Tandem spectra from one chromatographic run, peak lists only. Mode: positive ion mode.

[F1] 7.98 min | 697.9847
87.049 2622
99.086 2883
103.044 3467
115.081 2013
117.096 10000
175.137 6675
186.129 2214
233.179 4019
391.198 2113
623.360 3284

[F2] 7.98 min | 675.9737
87.050 2114
103.043 2277
108.091 1671
115.080 1671
117.095 7119
133.089 2046
175.138 10000
186.128 1714
233.177 4067
313.202 1569

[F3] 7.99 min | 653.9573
103.045 2225
108.092 2150
115.080 2339
117.096 10000
131.073 2200
157.128 3604
175.137 9546
233.180 3186
361.190 1896
419.228 3035

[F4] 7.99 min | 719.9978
87.048 2240
99.086 3474
103.043 2172
117.096 9751
133.092 2673
175.138 4868
377.180 2595
715.976 2057
716.475 10000
716.978 5200

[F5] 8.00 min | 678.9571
117.095 10000
175.137 8849
186.130 2970
233.176 2880
313.201 2437
347.175 2979
405.211 2488
521.292 3010
579.335 2900
637.375 2939

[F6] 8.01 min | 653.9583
103.044 3044
108.092 2317
117.096 10000
157.127 2651
175.137 7734
233.178 4133
419.228 2280
477.271 2295
593.348 2666
651.388 2622

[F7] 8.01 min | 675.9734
87.050 2112
99.085 2346
103.044 3481
115.080 2222
117.096 10000
133.091 1995
157.127 2639
175.137 8198
233.179 3525
637.382 1929

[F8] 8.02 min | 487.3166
95.092 624
135.122 619
147.122 591
154.068 728
181.090 612
197.085 10000
198.087 1311
231.104 1056
235.101 900
237.115 802

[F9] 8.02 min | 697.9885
103.043 2323
117.096 9438
175.137 6885
233.178 3845
367.193 2300
449.236 2539
623.361 2729
681.398 2610
694.465 10000
694.959 3257

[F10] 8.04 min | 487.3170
123.121 812
133.107 607
181.090 686
182.062 628
197.085 10000
198.089 1359
231.106 1029
237.116 945
263.131 773
469.298 617

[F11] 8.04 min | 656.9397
117.096 10000
175.137 6904
186.129 3526
233.179 4292
361.187 3729
419.227 4052
535.312 3479
593.352 3599
627.423 3471
651.393 5635

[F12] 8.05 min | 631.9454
87.050 2905
99.087 2279
103.045 3452
117.096 10000
157.127 2874
175.137 6831
233.178 3259
375.203 2344
433.245 2103
491.277 2231

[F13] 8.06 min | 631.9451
87.051 3445
99.085 5122
117.096 10000
157.127 3599
175.138 7524
233.178 2715
375.201 2681
433.244 3152
549.324 3188
605.408 2732

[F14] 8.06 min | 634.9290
103.045 3114
117.096 10000
175.137 4712
313.201 3294
375.200 4028
433.244 4352
491.282 3438
549.325 5292
605.411 4100
607.369 5194

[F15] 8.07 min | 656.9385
103.043 3501
117.096 10000
131.075 4400
157.108 3630
175.137 6011
233.179 2823
419.227 2450
535.309 3360
593.355 2719
651.400 3875

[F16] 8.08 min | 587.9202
115.081 1930
117.096 2061
131.075 6021
133.092 1799
175.139 1897
371.239 1592
389.256 1603
554.373 10000
554.879 4590
555.380 1886

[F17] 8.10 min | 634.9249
99.085 4309
117.097 10000
157.125 6524
175.136 6339
179.101 4953
186.129 6524
375.204 8798
433.244 6554
491.285 5077
549.327 6433

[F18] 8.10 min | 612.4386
87.050 2149
117.095 10000
131.078 2368
175.137 4788
233.175 2988
279.235 4643
331.176 2240
583.389 4788
583.904 3897
609.343 3352

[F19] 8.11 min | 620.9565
99.086 3564
103.044 4189
115.081 3010
157.127 2500
477.989 3057
540.016 10000
558.014 4722
562.704 3147
607.368 2964
619.388 6387

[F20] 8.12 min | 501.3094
498.348 2607
499.342 9028
499.372 10000

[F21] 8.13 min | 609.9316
99.085 3674
117.096 6567
175.137 10000
233.180 3657
279.236 3433
389.219 3796
447.256 4939
505.303 5078
583.395 4351
583.897 3433

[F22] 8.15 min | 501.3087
499.342 10000

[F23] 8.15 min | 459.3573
109.106 773
135.122 756
137.100 967
149.101 1509
165.096 10000
166.099 1061
177.094 979
191.110 1754
205.127 1805
457.353 2754

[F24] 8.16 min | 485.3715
187.043 396
190.091 424
321.222 331
321.279 10000
322.284 2063
323.282 264
482.300 355
482.371 1342
483.346 3215
483.377 2780

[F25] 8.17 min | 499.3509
459.288 2179
481.332 6432
482.338 1720
483.342 1767
497.323 4005
497.361 10000

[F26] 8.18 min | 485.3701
321.280 2477
322.285 428
331.264 385
399.324 349
470.363 251
482.263 220
482.366 664
483.225 241
483.266 423
483.382 10000

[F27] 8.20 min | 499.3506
177.092 1326
372.225 1618
481.331 2816
482.337 1537
496.325 1585
497.361 10000

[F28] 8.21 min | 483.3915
321.280 3489
322.282 583
331.262 993
399.326 1291
451.355 646
465.377 596
480.316 1880
481.256 2315
481.327 2346
481.368 10000

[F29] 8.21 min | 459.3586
109.104 1180
123.123 813
147.121 1082
149.100 862
165.096 10000
189.168 891
191.107 1484
203.111 933
205.125 2693
457.354 4509

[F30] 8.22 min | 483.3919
165.093 862
321.279 4776
322.283 1265
399.327 1126
453.372 2174
454.373 1196
465.375 761
480.320 1468
481.262 1918
481.365 10000

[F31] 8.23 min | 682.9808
87.050 2966
99.086 2830
103.045 4629
117.096 10000
157.126 3291
175.137 6426
233.179 3779
389.253 3005
535.309 2861
651.391 3374

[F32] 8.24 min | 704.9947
87.050 3218
99.085 2910
108.091 2703
115.080 2595
117.096 10000
175.138 7002
184.078 3140
233.180 4346
447.294 3030
701.477 3088

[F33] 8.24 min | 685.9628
87.051 3177
117.097 10000
175.136 5891
233.180 4482
313.201 3406
389.254 4447
419.232 3886
535.315 3788
593.350 3293
651.398 4465

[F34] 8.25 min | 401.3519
95.090 971
97.070 6108
109.070 10000
110.073 886
121.106 1071
123.085 1888
147.121 847
149.137 903
299.240 1508
383.333 2362

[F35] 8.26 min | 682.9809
103.044 5098
115.079 3577
117.097 10000
157.129 5464
175.138 7427
186.126 3042
233.179 5176
419.233 3835
593.357 2822
679.460 6230

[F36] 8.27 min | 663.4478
103.042 3290
117.095 10000
157.106 4119
157.129 3302
175.138 6552
233.177 4433
389.253 4168
549.332 3869
607.369 4482
661.462 3782

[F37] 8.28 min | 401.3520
81.076 984
95.091 1019
97.070 7080
109.070 10000
110.073 961
121.106 927
123.085 1769
149.137 898
299.240 1333
383.333 2499

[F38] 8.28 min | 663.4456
115.081 3304
117.096 8748
157.126 3146
175.137 10000
233.179 4508
375.201 3234
389.249 3057
433.245 5038
549.323 3977
607.366 4311

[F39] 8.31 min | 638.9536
108.092 2561
115.080 2688
117.096 10000
175.138 6074
233.180 3770
389.217 2476
447.254 3301
505.301 2305
612.417 3086
612.919 3599

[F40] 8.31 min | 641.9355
115.080 4267
117.094 10000
175.135 9197
389.220 5070
389.250 5070
447.297 4310
505.298 6009
563.342 6376
612.410 4474
612.918 4840

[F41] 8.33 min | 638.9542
115.082 5034
117.096 9199
157.127 5054
175.138 10000
233.180 5947
389.217 5420
389.255 5854
447.255 5254
505.305 5073
621.385 5166

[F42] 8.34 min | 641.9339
117.098 10000
175.138 8481
233.183 3577
331.209 3819
389.216 4809
389.248 5400
447.262 6279
505.305 5270
612.414 6406
621.388 4809

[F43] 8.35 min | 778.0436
99.086 3259
108.091 2382
115.080 2871
117.096 10000
157.128 3176
175.137 9375
233.177 5322
389.255 2183
725.430 2671
774.523 2218

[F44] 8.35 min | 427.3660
137.101 553
149.101 763
163.116 903
165.095 10000
166.098 1056
177.096 1453
189.132 530
191.109 720
203.109 612
205.125 1493

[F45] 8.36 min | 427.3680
137.102 705
149.101 1231
163.117 580
165.095 10000
166.098 1190
177.095 1304
191.110 1092
203.110 718
205.127 1326
219.141 510

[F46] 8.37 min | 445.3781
149.100 1082
163.117 830
165.095 10000
166.098 1599
177.095 934
191.112 1862
203.113 1477
205.125 1666
231.142 1203
427.360 948

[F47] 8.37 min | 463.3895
149.100 1229
165.095 10000
166.098 997
177.095 1312
191.109 1048
203.110 1045
205.127 2213
219.141 891
427.360 2451
428.362 898

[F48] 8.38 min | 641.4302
117.058 3061
117.096 10000
175.135 3922
313.202 5044
389.209 4678
389.258 4072
447.286 3859
505.304 3685
612.422 3233
621.381 2760

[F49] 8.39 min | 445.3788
83.093 826
137.101 845
149.101 1752
165.095 10000
166.099 1011
177.095 1722
191.110 1044
203.111 1035
205.127 2192
427.355 1348

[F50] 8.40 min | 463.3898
149.099 1038
165.095 10000
166.097 1379
177.095 1451
191.110 878
203.110 883
205.126 1906
219.141 867
231.143 844
427.359 2451

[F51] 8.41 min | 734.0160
99.086 4363
103.044 3435
115.081 4551
117.096 10000
157.127 2939
175.137 9360
233.180 4775
389.254 3281
579.332 2720
637.374 3408

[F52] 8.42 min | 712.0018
99.086 3237
103.043 2764
117.096 10000
157.127 2450
175.137 7715
186.126 2725
233.177 4341
389.254 3462
535.310 2915
651.397 2485

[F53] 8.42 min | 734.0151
103.045 3247
117.096 10000
157.109 4016
157.126 5166
175.138 7930
186.127 3577
233.177 6255
447.292 3547
521.298 3276
730.490 3486

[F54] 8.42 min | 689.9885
103.043 4390
108.091 5762
117.096 7778
157.110 4634
157.127 7061
175.136 10000
233.179 5659
389.251 4441
607.372 4224
665.404 4006

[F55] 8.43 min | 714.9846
117.095 10000
157.108 3566
157.128 4235
175.137 6519
186.129 5807
233.178 5314
389.253 5314
593.357 3575
651.395 5955
709.434 3784

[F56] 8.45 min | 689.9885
99.086 4810
103.044 4448
108.092 3403
115.081 3479
117.096 10000
157.126 3650
175.137 9175
233.179 5474
549.330 3423
665.407 4231

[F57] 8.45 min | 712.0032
87.049 2639
108.091 2659
115.080 2385
117.096 10000
175.137 5581
233.175 3174
389.258 3105
593.352 2473
708.482 2279
709.440 3962

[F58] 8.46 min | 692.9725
103.045 3868
117.096 10000
175.138 6610
233.181 4216
389.253 4894
433.246 4307
491.284 3459
549.326 3581
607.364 3919
665.414 5572

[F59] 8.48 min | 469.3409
187.041 10000
188.044 1346
205.049 471

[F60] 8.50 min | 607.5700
135.121 1186
149.138 1628
179.184 1476
189.169 1412
203.184 1113
205.199 1190
257.230 1370
285.261 1705
369.355 10000
370.358 2793

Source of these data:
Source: Mus musculus
Acquired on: impact
Extract: 50% methanol
Health: healthy
Treatment: uninfected control
Method: LC-MS C18 positive ESI, maXis Impact
Latitude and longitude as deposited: 32.84 N, 117.26 W
Time: day 7 post-infection
Material: feces
Infection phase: post
